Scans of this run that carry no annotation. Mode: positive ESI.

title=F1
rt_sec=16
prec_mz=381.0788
m/z	RelativeIntensity [%]
104.1115	7
114.8945	7
143.0180	13
164.0331	5
192.0354	8
192.0546	5
203.0516	100
204.0511	7
208.9709	32
210.9749	11
215.0462	8
222.9890	8
225.9858	7
247.9080	7
248.8987	7
248.9489	6
251.0293	8
381.0774	24
//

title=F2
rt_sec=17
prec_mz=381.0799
m/z	RelativeIntensity [%]
94.9299	23
112.0747	12
142.0946	11
145.0824	10
151.0973	12
167.0184	14
170.0712	10
180.1298	12
200.0116	12
201.0091	10
202.0952	10
203.0521	100
208.9696	16
219.0266	18
229.0228	10
361.1634	12
379.1772	25
381.0808	73
//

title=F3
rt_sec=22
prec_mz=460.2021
m/z	RelativeIntensity [%]
118.0860	100
119.0884	6
119.1207	3
127.0391	7
134.9591	4
145.0479	5
164.9359	10
174.0536	3
178.9526	3
192.0508	3
203.0421	3
222.9422	3
225.1158	4
237.0839	4
250.9321	3
268.9453	40
269.9493	4
270.9428	9
//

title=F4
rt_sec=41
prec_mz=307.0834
m/z	RelativeIntensity [%]
84.0436	41
110.0594	26
114.0533	21
127.0416	20
130.0494	40
131.0445	36
144.0120	29
148.0751	30
162.0209	20
163.0852	23
175.0892	35
177.0321	25
179.0491	30
185.0390	43
204.1143	21
219.1126	100
231.0425	60
305.1393	22
//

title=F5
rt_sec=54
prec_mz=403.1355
m/z	RelativeIntensity [%]
127.0381	32
130.0520	17
137.0701	16
166.0888	21
169.0590	97
181.0999	18
197.0893	27
213.0847	52
217.0511	17
241.0797	24
242.0950	16
258.1291	17
259.0923	100
260.0975	17
277.1071	20
309.1330	16
385.1783	18
401.1950	30
//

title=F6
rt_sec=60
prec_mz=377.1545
m/z	RelativeIntensity [%]
116.0170	21
130.0316	24
130.0529	26
142.0306	20
143.0286	20
148.0420	66
162.0220	36
179.0481	23
187.0514	16
192.0639	17
212.0933	16
233.0586	100
242.1220	18
268.0811	17
282.0963	31
286.0959	20
324.1069	37
342.1169	32
//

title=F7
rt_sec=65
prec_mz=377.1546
m/z	RelativeIntensity [%]
84.0476	27
108.0454	28
116.0154	40
130.0353	40
134.0574	33
142.0303	35
148.0430	33
148.0765	38
162.0205	66
176.0704	30
179.0483	25
180.0630	32
224.0901	37
233.0607	100
245.0552	24
252.0842	25
282.0922	31
286.0881	24
//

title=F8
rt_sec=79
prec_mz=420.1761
m/z	RelativeIntensity [%]
120.0807	45
121.0843	5
130.0507	5
131.0501	3
165.1045	3
166.0842	27
167.0867	5
192.0659	100
193.0708	22
197.0980	3
206.1202	4
209.0931	5
220.0567	4
222.0786	3
223.1405	8
237.0878	11
246.0798	3
418.2061	4
//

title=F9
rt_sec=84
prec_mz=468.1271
m/z	RelativeIntensity [%]
84.0425	26
116.0167	57
130.0480	56
142.0339	24
162.0231	34
173.0330	31
176.0354	43
179.0489	31
206.1201	64
218.0522	26
219.0439	100
223.1447	56
231.0504	38
233.0611	35
236.0584	38
261.0558	26
321.0779	29
393.1021	37
//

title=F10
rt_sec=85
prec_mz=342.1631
m/z	RelativeIntensity [%]
150.0547	35
162.0881	30
163.1182	30
176.1047	42
178.0876	27
191.0857	29
192.0632	30
194.0869	29
202.0862	68
216.1075	36
217.1084	28
219.1110	100
222.0735	38
289.1122	37
307.1304	31
308.0811	30
322.1372	31
323.1657	35
//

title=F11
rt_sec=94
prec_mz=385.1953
m/z	RelativeIntensity [%]
107.0472	33
114.0996	20
136.0732	36
141.1034	24
150.0903	24
162.0938	25
177.1175	21
179.1188	29
183.1096	25
193.1014	21
198.1109	22
204.1020	33
206.1177	77
211.1036	20
301.1548	100
302.1577	32
325.1518	22
383.1762	51
//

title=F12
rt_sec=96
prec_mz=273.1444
m/z	RelativeIntensity [%]
107.0615	45
121.0760	60
133.0764	46
134.0833	52
135.0913	54
145.0745	52
147.0902	94
159.0915	56
163.0860	44
165.1016	70
177.1012	100
189.1008	45
191.1187	55
207.1120	43
219.1120	99
237.1232	72
255.1324	75
273.1463	63
//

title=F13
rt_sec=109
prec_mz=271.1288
m/z	RelativeIntensity [%]
107.0604	91
121.0770	61
133.0759	99
134.0844	55
141.1015	55
145.0756	65
147.0915	100
159.0921	53
161.1064	77
163.0865	63
175.0871	73
181.0954	69
187.0849	67
189.1026	62
193.0974	69
205.0960	41
253.1542	68
271.1310	79
//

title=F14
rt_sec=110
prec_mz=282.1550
m/z	RelativeIntensity [%]
91.0547	27
106.0628	27
108.0425	30
109.0272	22
114.1022	100
119.0589	33
136.1110	24
162.0525	28
178.0941	29
180.0655	22
181.1338	27
195.1493	28
204.1131	30
205.0982	54
221.1270	29
248.1031	29
253.1118	22
282.1513	27
//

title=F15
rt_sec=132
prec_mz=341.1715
m/z	RelativeIntensity [%]
127.0769	20
147.0907	19
151.0883	21
168.0670	19
172.0784	21
177.0999	22
179.1120	30
190.0881	20
194.0915	18
211.1064	22
237.1200	19
238.1204	22
255.1289	24
282.1440	18
323.1624	42
339.1526	43
339.1927	22
341.1698	100
//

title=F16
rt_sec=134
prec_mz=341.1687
m/z	RelativeIntensity [%]
138.0845	18
147.0893	15
149.0680	17
158.0908	18
164.0880	16
183.0852	18
184.0848	15
188.0827	15
192.1021	17
201.1019	19
211.1060	19
212.1046	17
217.1012	16
238.1170	15
251.1830	15
304.1270	16
323.1602	28
341.1682	100
//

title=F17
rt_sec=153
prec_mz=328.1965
m/z	RelativeIntensity [%]
161.1066	21
162.1145	33
163.0866	28
163.1184	22
177.1030	23
178.1093	33
179.1182	52
180.1186	23
184.0588	23
191.1195	100
207.1152	21
221.1266	65
233.1319	24
237.1588	27
238.1658	28
251.1371	55
269.1501	57
328.1999	41
//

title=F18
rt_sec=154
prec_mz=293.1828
m/z	RelativeIntensity [%]
123.0440	42
135.0891	21
139.0622	12
151.0828	12
161.0698	14
165.0560	32
176.0558	10
202.1174	11
203.0786	12
203.1290	16
204.1295	12
215.1294	17
222.1130	100
223.1163	20
227.1296	10
257.1404	10
275.1461	9
293.1865	19
//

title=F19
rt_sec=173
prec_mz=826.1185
m/z	RelativeIntensity [%]
146.0570	2
188.0703	40
189.0724	6
205.0966	16
206.0977	4
540.0024	2
622.0284	100
623.0306	15
//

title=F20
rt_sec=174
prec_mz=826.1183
m/z	RelativeIntensity [%]
146.0598	2
188.0702	43
189.0749	6
205.0967	19
622.0297	100
623.0307	13
624.0312	2
//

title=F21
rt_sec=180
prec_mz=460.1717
m/z	RelativeIntensity [%]
108.0453	5
110.0594	7
114.0605	7
125.0787	5
127.0379	23
130.0524	6
146.0593	18
147.0616	7
160.1009	7
170.0618	5
188.0700	100
188.1344	5
189.0716	8
205.0943	21
206.0922	6
256.0842	6
298.1438	6
301.0980	6
//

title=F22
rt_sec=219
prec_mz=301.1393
m/z	RelativeIntensity [%]
109.0758	37
120.0819	44
138.1257	54
147.0929	45
148.1009	42
149.0717	42
163.0935	48
164.0943	100
165.1020	61
173.1110	66
175.0865	85
177.1013	99
178.1077	42
205.1009	44
210.0969	35
216.1089	40
266.1270	55
284.1383	40
//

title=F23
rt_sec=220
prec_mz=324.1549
m/z	RelativeIntensity [%]
120.0488	63
138.0574	74
145.0793	100
146.0675	62
159.0904	77
160.0801	62
163.0880	69
163.1212	70
176.0677	76
201.1011	88
215.0793	63
222.1272	87
246.1254	61
304.1363	65
307.1269	75
322.1503	75
322.1767	80
324.1585	91
//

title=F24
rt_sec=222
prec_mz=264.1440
m/z	RelativeIntensity [%]
133.0748	34
135.0937	81
145.0280	41
145.0811	55
147.0930	58
148.0726	35
160.0398	35
160.0786	42
163.0464	75
163.0878	69
175.0845	37
176.0956	39
180.1138	47
189.0986	38
203.1200	59
205.0972	100
221.1287	34
246.0779	58
//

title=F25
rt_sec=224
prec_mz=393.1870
m/z	RelativeIntensity [%]
127.0397	48
133.0786	45
146.0598	85
147.0718	46
148.0775	58
179.0853	48
191.0828	76
205.0969	65
210.1127	63
217.0993	50
230.1301	44
285.1544	54
288.1353	100
289.1188	96
303.1667	97
331.1435	88
375.1966	55
391.1858	91
//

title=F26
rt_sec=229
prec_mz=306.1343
m/z	RelativeIntensity [%]
127.0387	39
134.0594	43
147.0432	36
159.0911	37
160.0916	29
161.0695	46
162.0561	32
163.0880	41
174.0561	31
175.0853	62
176.0865	29
178.0860	30
188.1319	29
219.0659	100
233.1265	30
235.1030	30
243.1124	32
289.1550	31
//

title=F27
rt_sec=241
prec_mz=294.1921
m/z	RelativeIntensity [%]
145.0736	38
146.0930	39
147.0896	51
172.0999	34
173.0684	34
173.1089	49
175.0871	56
175.1256	59
185.1117	35
187.1201	67
189.1356	62
192.1023	37
205.1307	47
209.1280	36
217.1335	90
222.1097	63
235.1448	100
260.1018	61
//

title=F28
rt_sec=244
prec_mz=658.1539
m/z	RelativeIntensity [%]
85.0426	33
111.0487	52
125.0316	46
130.0475	41
131.0442	75
145.0573	49
162.0301	29
179.0142	76
207.0129	50
219.0101	34
234.0204	100
262.0145	62
268.0728	28
292.0284	34
295.0371	58
337.0500	61
581.1829	28
583.1217	65
//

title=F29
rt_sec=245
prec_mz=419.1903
m/z	RelativeIntensity [%]
110.0699	33
118.0624	29
164.0731	37
165.0562	28
174.0894	28
190.0905	30
227.0777	32
256.1321	51
270.1104	38
272.1302	40
273.1333	30
295.1048	38
300.1217	80
316.1532	44
359.1745	64
360.1444	30
402.1644	40
419.1933	100
//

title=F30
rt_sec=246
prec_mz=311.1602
m/z	RelativeIntensity [%]
109.0749	34
133.0758	50
134.0638	34
140.1423	59
159.0890	36
161.1082	79
183.0911	73
185.1040	35
192.0961	36
199.1097	41
204.1191	46
207.1145	100
210.0882	38
215.0771	69
223.1436	34
225.1197	49
267.1697	69
309.1903	34
//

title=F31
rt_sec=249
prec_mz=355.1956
m/z	RelativeIntensity [%]
123.0419	31
133.0796	28
135.0455	46
136.0724	25
145.0285	40
163.0377	85
179.0776	39
192.1386	26
194.1143	31
208.1334	61
211.0845	25
218.1196	37
235.1085	29
236.1273	100
237.1279	29
295.1808	48
353.1799	40
353.2049	26
//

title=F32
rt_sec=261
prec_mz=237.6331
m/z	RelativeIntensity [%]
91.0546	4
105.0347	3
112.1118	3
123.0439	100
124.0478	10
133.0883	4
136.0739	3
137.0620	4
148.1114	16
151.0838	4
165.0534	14
166.1226	3
175.1226	7
194.1166	3
197.0858	3
211.1446	3
222.0847	3
222.1117	15
//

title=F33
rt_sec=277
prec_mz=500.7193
m/z	RelativeIntensity [%]
84.0844	27
123.0430	53
175.0810	34
194.1168	26
222.1107	100
235.1210	25
259.1429	25
292.1096	32
293.1830	30
294.1414	28
294.1815	25
338.1393	28
376.1849	26
376.2154	25
454.2220	25
480.2031	26
498.2183	27
499.2144	36
//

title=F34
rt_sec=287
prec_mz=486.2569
m/z	RelativeIntensity [%]
123.0439	29
126.0569	18
145.0277	23
148.0758	14
165.0536	16
173.1341	12
177.0543	55
178.0523	14
179.0706	12
207.1082	13
222.1133	100
223.1172	25
226.0824	15
248.1230	13
293.1249	12
293.1812	21
310.2095	14
486.2610	42
//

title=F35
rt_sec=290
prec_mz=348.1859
m/z	RelativeIntensity [%]
112.1123	5
123.0442	100
124.0473	7
129.1384	4
137.0592	6
165.0545	13
221.1280	2
222.1124	84
223.1151	11
293.1854	28
294.1891	4
//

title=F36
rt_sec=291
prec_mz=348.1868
m/z	RelativeIntensity [%]
100.0757	3
112.1117	5
123.0442	100
124.0474	7
129.1378	4
137.0598	4
165.0545	16
222.1123	87
223.1156	11
293.1856	23
294.1882	3
//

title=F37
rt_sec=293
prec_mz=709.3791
m/z	RelativeIntensity [%]
219.1085	4
222.1122	66
223.1149	12
224.1190	3
236.1245	3
238.0767	3
289.1146	3
293.1864	8
307.2024	8
444.1695	3
457.2373	8
458.2351	3
488.2731	14
489.2774	3
545.3345	4
622.0376	5
707.3191	3
709.3792	100
//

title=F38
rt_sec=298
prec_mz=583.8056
m/z	RelativeIntensity [%]
123.0443	11
165.0533	13
221.1274	5
222.1128	100
223.1144	11
236.1278	6
293.1853	16
342.1405	4
347.1784	5
382.7191	9
383.2157	6
457.7271	9
458.2337	7
464.7364	4
472.2475	5
492.7762	4
493.2735	4
583.8049	49
//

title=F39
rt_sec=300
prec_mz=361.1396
m/z	RelativeIntensity [%]
107.0503	33
156.0827	29
168.0816	34
180.0792	49
182.0952	29
184.0737	40
194.0953	28
196.0750	43
212.0694	32
212.1093	40
252.1048	35
256.0959	96
258.1116	33
260.0927	34
272.0922	54
284.0926	100
298.1021	39
308.0904	28
//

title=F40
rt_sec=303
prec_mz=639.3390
m/z	RelativeIntensity [%]
117.0353	4
127.0385	3
145.0285	12
177.0544	100
178.0576	12
179.0579	3
199.0339	4
219.1495	6
222.1117	21
223.1165	3
291.1685	3
293.1857	7
333.0550	5
439.2707	4
474.2570	12
475.2662	10
476.2644	3
639.3408	7
//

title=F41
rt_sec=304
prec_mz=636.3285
m/z	RelativeIntensity [%]
93.0620	13
129.0999	12
131.0485	14
144.0782	14
177.0519	34
208.0625	17
222.1120	53
223.1137	16
236.1309	13
253.1173	14
293.1851	15
323.0919	17
337.1350	13
453.1398	13
474.2572	100
475.2590	31
476.2652	15
495.2074	17
//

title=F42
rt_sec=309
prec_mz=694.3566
m/z	RelativeIntensity [%]
112.1116	3
123.0437	7
165.0549	7
222.1127	77
223.1153	10
293.1852	24
294.1920	5
457.2350	4
457.7303	5
458.2305	4
474.2591	3
493.2672	11
493.7678	6
603.3239	5
603.8265	3
612.3326	4
612.8341	3
694.3555	100
//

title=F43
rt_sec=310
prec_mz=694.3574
m/z	RelativeIntensity [%]
112.1115	4
123.0441	5
165.0546	5
221.1260	4
222.1128	91
223.1156	10
293.1856	26
294.1870	4
457.7293	10
458.2284	6
493.2678	11
493.7689	7
531.3189	4
603.3274	4
603.8323	4
612.3326	5
685.8420	3
694.3564	100
//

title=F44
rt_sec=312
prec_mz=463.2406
m/z	RelativeIntensity [%]
112.1143	15
123.0434	67
163.0382	11
165.0556	11
184.1489	10
222.1123	100
223.1148	24
236.1208	8
239.1430	8
243.0669	12
258.0855	8
269.0789	8
293.1869	30
294.1914	14
313.1143	8
340.1750	8
356.0876	8
460.2375	8
//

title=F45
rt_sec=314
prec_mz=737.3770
m/z	RelativeIntensity [%]
98.0595	12
113.1092	12
120.0799	16
147.0482	12
148.0723	17
163.0341	16
166.1083	16
185.1687	12
213.1602	22
222.1153	17
233.1662	15
276.1414	30
360.2257	13
406.1535	14
522.2667	16
622.0358	23
734.2665	14
737.3727	100
//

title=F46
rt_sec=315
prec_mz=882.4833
m/z	RelativeIntensity [%]
129.1093	1
177.0550	1
186.1201	2
197.1277	1
209.0845	1
273.1129	1
300.1192	1
371.1565	1
454.1933	2
472.2037	1
510.2723	1
567.2701	1
681.2330	1
818.9371	1
819.9221	1
829.4243	1
876.4467	1
882.4832	100
//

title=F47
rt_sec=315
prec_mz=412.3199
m/z	RelativeIntensity [%]
85.0279	10
123.0440	15
162.1278	8
181.0801	9
188.0728	8
192.0746	9
207.1040	8
214.1461	9
222.1109	10
233.1031	8
247.1321	8
257.0894	12
267.1307	8
291.0558	9
293.1922	16
307.1526	12
310.1075	8
412.3214	100
//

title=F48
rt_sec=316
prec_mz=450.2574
m/z	RelativeIntensity [%]
100.0835	18
107.0561	23
111.0462	18
118.0662	19
177.0528	19
185.1208	18
219.1476	18
234.1216	22
242.1073	21
257.0910	19
263.1311	17
272.1346	22
300.1422	20
412.3206	100
413.3217	26
414.3380	32
433.1921	24
448.1998	21
//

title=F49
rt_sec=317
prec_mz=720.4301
m/z	RelativeIntensity [%]
110.0748	3
130.0551	2
136.0383	2
177.0559	4
293.1889	2
301.1129	2
303.1364	2
317.0737	2
346.1698	2
350.0866	2
361.1100	2
475.1884	2
504.2058	2
515.2352	2
701.9332	2
717.3456	2
718.3156	2
720.4302	100
//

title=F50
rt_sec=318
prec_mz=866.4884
m/z	RelativeIntensity [%]
110.0709	3
120.0791	1
127.0387	1
129.1018	1
130.0636	1
136.0722	1
145.0487	1
159.0922	1
162.1251	2
163.0820	1
166.1279	1
197.0850	1
199.1684	1
324.1284	1
384.1826	1
450.6880	1
461.1801	1
866.4872	100
//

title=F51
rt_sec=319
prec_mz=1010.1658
m/z	RelativeIntensity [%]
110.0719	99
120.0784	34
130.0641	21
138.0640	19
159.0905	29
175.1096	22
181.1087	50
209.1010	48
306.1184	34
324.1301	70
325.1292	24
959.1517	18
991.1611	20
991.4103	17
1003.1764	19
1005.9154	19
1007.3973	16
1010.1639	100
//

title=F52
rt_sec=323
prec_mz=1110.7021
m/z	RelativeIntensity [%]
110.0726	80
175.1100	29
181.1086	28
209.1010	29
240.0934	25
349.1640	30
377.1568	59
435.2202	27
448.1914	53
563.2209	100
1092.4537	23
1096.6890	48
1096.9457	29
1097.1987	32
1097.4484	29
1097.6909	30
1106.2029	28
1110.7030	40
//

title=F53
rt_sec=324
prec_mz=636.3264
m/z	RelativeIntensity [%]
120.0832	15
123.0427	10
129.1016	12
131.0506	12
161.0644	12
165.0570	14
195.1072	9
221.1291	10
222.1115	93
223.1146	20
234.1153	22
293.1873	10
324.1064	9
384.1765	18
398.1967	18
474.2624	11
510.1703	13
636.3282	100
//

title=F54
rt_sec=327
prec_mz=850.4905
m/z	RelativeIntensity [%]
102.0569	3
110.0679	4
120.0803	4
138.0535	3
170.0532	4
172.0764	3
320.1284	3
334.1725	3
366.1708	3
412.2041	3
425.2028	3
447.2104	3
457.1675	4
626.1752	3
739.3219	4
848.2993	4
848.5043	3
850.4899	100
//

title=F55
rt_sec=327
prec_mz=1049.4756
m/z	RelativeIntensity [%]
110.0700	2
132.0827	2
136.0735	3
181.0133	2
249.1018	2
257.0979	3
273.1199	3
286.1173	2
303.1390	2
318.1410	4
429.2945	8
430.3048	3
458.1842	3
661.3145	3
1022.4829	3
1038.4098	4
1043.4211	2
1049.4751	100
//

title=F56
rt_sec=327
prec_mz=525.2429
m/z	RelativeIntensity [%]
86.0960	11
112.0874	14
119.0482	11
136.0740	100
137.0818	15
146.0588	25
159.0876	12
181.0971	40
188.0689	16
209.0908	17
273.1202	23
274.1396	15
309.1717	11
347.4190	12
361.2018	13
398.3371	38
492.2539	12
523.2462	12
//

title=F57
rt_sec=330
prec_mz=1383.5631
m/z	RelativeIntensity [%]
159.0950	13
176.0733	22
221.1042	37
249.0972	97
292.1365	14
320.1339	27
435.1632	99
436.1585	22
437.1597	16
714.3145	13
893.0558	13
1214.3853	14
1325.5780	13
1358.8794	16
1359.2599	17
1377.5643	16
1379.2260	12
1383.5706	100
//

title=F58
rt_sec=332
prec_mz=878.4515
m/z	RelativeIntensity [%]
120.0834	8
129.1042	8
130.0672	4
152.0423	4
159.0921	6
167.0870	4
177.0520	5
188.0752	4
208.1138	3
226.1537	7
230.1137	5
249.0980	5
283.1325	4
317.1448	6
612.2999	3
715.2556	3
875.8723	4
878.4539	100
//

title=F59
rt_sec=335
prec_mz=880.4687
m/z	RelativeIntensity [%]
85.0812	12
110.0731	14
129.1030	16
157.1020	16
159.0915	11
185.0933	13
221.1051	13
226.1504	14
228.1458	11
231.1254	11
315.1703	11
415.2317	10
435.1664	17
806.8120	10
866.5592	11
871.1541	11
878.4572	18
880.4716	100
//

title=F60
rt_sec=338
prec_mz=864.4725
m/z	RelativeIntensity [%]
86.1039	4
129.1027	3
137.0591	5
171.0668	3
175.1057	4
221.1026	4
222.1113	4
249.0972	4
338.2026	3
342.1743	3
436.1731	4
494.1972	3
587.7393	3
661.3055	3
764.9319	3
798.1708	4
862.4482	11
864.4731	100
//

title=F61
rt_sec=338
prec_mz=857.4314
m/z	RelativeIntensity [%]
97.0299	3
159.0927	4
222.1129	15
223.1184	3
234.1137	5
249.0968	4
293.1819	11
349.1779	4
365.1052	5
384.1786	7
455.2516	4
531.3196	5
563.2206	5
695.3637	5
696.3632	4
708.3688	4
819.7679	3
857.4301	100
//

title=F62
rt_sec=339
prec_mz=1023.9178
m/z	RelativeIntensity [%]
110.0710	23
120.0819	20
129.1022	15
130.0635	22
136.0788	13
159.0905	47
160.0921	18
221.1022	78
249.0984	100
250.1012	19
281.1426	16
320.1357	19
435.1591	77
436.1584	16
1015.1705	15
1019.4601	14
1019.6442	14
1023.9210	43
//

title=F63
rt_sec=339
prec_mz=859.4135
m/z	RelativeIntensity [%]
110.0695	10
120.0821	9
129.0751	10
222.1120	43
223.1126	17
249.0960	9
293.1874	23
457.2284	7
514.2899	11
535.1829	7
677.3521	61
678.3521	34
679.3418	19
695.3624	56
696.3696	27
697.3675	9
857.4290	67
859.4158	100
//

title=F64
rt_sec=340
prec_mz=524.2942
m/z	RelativeIntensity [%]
71.0462	16
85.0263	15
111.0483	29
116.0569	17
127.0381	23
129.0556	18
145.0494	18
161.1126	15
183.1364	15
195.9763	15
240.0974	15
256.0951	17
275.0616	20
323.1298	15
331.1634	14
396.3260	15
398.3452	100
399.3403	54
//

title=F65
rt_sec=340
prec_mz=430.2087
m/z	RelativeIntensity [%]
100.0765	24
120.0861	16
123.0436	100
124.0512	39
137.0617	20
161.0630	15
165.0547	21
166.0588	22
175.0892	16
188.0690	21
221.1304	16
222.1103	92
223.1182	31
226.1192	17
246.8889	16
293.1848	40
294.1925	16
356.1057	21
//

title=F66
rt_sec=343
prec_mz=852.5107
m/z	RelativeIntensity [%]
86.1002	3
99.0558	3
159.0899	8
160.1048	3
209.1030	4
238.1022	2
249.1008	2
342.1415	3
469.2131	3
476.9573	3
526.2296	2
541.7778	2
589.0613	2
835.0391	2
847.7564	3
850.4927	100
850.6231	2
852.5049	37
//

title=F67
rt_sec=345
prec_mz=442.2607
m/z	RelativeIntensity [%]
85.0288	5
97.0314	2
129.0542	5
145.0495	4
147.0648	2
396.3251	100
397.3275	29
398.3405	94
399.3427	27
400.3466	7
414.3371	3
//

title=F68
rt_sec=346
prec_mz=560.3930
m/z	RelativeIntensity [%]
398.3411	1
558.3777	13
560.3941	100
//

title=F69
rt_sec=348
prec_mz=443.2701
m/z	RelativeIntensity [%]
85.0292	4
97.0288	2
98.0969	3
129.0542	5
145.0546	2
396.3243	3
398.3414	100
399.3452	27
400.3512	7
//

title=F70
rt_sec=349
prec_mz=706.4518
m/z	RelativeIntensity [%]
148.1207	1
165.1660	1
193.0969	1
217.1339	1
362.2057	1
373.1698	1
409.1469	1
477.6698	1
568.1235	1
620.2276	1
703.3354	1
704.4390	3
706.4523	100
//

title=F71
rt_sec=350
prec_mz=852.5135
m/z	RelativeIntensity [%]
850.4939	3
852.5123	100
//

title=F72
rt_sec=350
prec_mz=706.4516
m/z	RelativeIntensity [%]
116.0676	1
137.0794	1
155.0771	1
165.1040	1
175.0864	1
182.1369	1
197.1416	1
201.1259	1
249.0808	1
274.0898	1
362.2047	1
509.1563	1
622.0278	1
658.3044	1
663.3748	1
703.3154	1
704.4302	5
706.4518	100
//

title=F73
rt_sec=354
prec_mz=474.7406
m/z	RelativeIntensity [%]
85.0316	14
88.1156	8
98.9834	22
99.0469	8
111.0441	22
127.0388	10
134.0606	7
137.0562	9
145.0480	9
164.9956	15
177.0715	10
209.0190	16
209.1162	8
227.0276	14
398.3416	100
398.4524	8
399.3439	30
399.4373	10
//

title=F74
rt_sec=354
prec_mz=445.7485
m/z	RelativeIntensity [%]
84.0809	21
98.9925	22
108.0475	15
111.0436	30
114.0522	16
129.0573	21
163.0340	14
176.1150	14
213.1436	18
273.1303	14
274.1557	14
305.1625	15
342.1231	16
377.9149	14
398.3419	100
399.3395	31
399.9859	20
445.7514	24
//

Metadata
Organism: Solanum tuberosum
Acquired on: maXis Impact
Method: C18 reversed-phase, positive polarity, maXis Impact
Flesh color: White
Treatment: Fries
Material: potato tuber
Strain: Russet Burbank
Project: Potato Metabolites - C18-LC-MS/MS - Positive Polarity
